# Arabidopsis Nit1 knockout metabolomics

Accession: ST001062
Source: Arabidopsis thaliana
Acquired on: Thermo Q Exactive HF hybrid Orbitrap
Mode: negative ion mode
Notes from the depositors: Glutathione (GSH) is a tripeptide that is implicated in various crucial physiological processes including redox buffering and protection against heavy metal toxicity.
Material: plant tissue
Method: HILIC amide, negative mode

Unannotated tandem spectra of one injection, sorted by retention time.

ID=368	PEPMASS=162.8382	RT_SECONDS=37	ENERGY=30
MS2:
61.987|37
116.919|1
162.838|100

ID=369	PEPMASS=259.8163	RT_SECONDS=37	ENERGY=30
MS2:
221.842|100
223.839|62
259.817|8

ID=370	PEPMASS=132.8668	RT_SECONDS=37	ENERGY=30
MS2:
56.921|1
71.013|6
115.003|9
132.867|100

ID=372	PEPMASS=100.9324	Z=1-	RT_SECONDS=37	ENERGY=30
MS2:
59.013|1
59.958|1
73.028|3
80.876|1
100.932|100

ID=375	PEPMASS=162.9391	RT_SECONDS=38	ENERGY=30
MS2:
61.987|100
116.920|3

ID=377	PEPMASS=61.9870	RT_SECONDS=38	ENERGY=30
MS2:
61.987|100

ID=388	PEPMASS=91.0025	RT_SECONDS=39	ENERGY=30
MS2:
66.849|91
67.297|100
68.047|100
73.982|99
76.681|100

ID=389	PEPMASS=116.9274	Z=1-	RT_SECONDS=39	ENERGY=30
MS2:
73.028|2
99.925|17
116.927|100

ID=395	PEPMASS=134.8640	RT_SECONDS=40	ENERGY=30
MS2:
96.860|1
134.864|100

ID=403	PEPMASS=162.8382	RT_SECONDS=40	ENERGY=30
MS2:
61.987|40
116.919|2
162.838|100

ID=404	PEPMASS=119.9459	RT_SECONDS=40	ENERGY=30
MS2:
61.987|100
81.899|2
110.040|2

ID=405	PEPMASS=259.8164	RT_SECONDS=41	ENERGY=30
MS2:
221.842|100
223.839|67
259.817|6

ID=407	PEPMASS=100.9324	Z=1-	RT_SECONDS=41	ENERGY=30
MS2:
73.028|3
100.932|100

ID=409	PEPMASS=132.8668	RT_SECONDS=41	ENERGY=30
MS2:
71.012|7
115.003|12
132.867|100

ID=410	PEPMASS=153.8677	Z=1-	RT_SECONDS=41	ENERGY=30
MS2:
53.082|1
61.987|2
153.868|100

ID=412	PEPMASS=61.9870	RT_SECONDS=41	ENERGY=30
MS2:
61.987|100

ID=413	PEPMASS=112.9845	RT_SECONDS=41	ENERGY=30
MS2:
98.887|100
107.729|95

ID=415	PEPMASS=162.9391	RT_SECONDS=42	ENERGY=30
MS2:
61.987|100

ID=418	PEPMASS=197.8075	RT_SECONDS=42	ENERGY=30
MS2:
61.987|3
141.912|2
153.899|3
160.841|30
162.838|83
197.808|100

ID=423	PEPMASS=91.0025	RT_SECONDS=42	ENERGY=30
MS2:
54.904|81
73.923|95
78.043|100

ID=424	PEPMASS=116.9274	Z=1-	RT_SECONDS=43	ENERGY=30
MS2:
73.028|2
99.925|18
116.927|100

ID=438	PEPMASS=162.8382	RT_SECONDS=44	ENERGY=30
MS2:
61.987|39
116.920|1
162.838|100

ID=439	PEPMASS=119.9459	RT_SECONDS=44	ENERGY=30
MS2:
52.810|2
61.987|100
76.866|2
90.396|2
106.328|3

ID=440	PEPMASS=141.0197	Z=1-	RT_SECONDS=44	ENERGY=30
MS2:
65.013|16
114.009|100
141.020|68

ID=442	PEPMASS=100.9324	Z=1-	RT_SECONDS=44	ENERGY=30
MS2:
53.942|1
73.028|2
88.053|1
100.932|100

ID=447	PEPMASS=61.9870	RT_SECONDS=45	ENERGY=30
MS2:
61.987|100

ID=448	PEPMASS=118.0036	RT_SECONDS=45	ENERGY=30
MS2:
65.997|9
70.927|2
74.024|3
98.925|2
100.925|9
118.004|100

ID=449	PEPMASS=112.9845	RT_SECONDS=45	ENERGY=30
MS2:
65.498|48
68.994|100
69.600|50
70.174|47
70.705|47

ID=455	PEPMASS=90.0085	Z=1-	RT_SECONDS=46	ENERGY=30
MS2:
90.009|100

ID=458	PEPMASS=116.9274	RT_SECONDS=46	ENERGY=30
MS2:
73.028|2
89.013|1
90.009|1
99.925|16
116.927|100
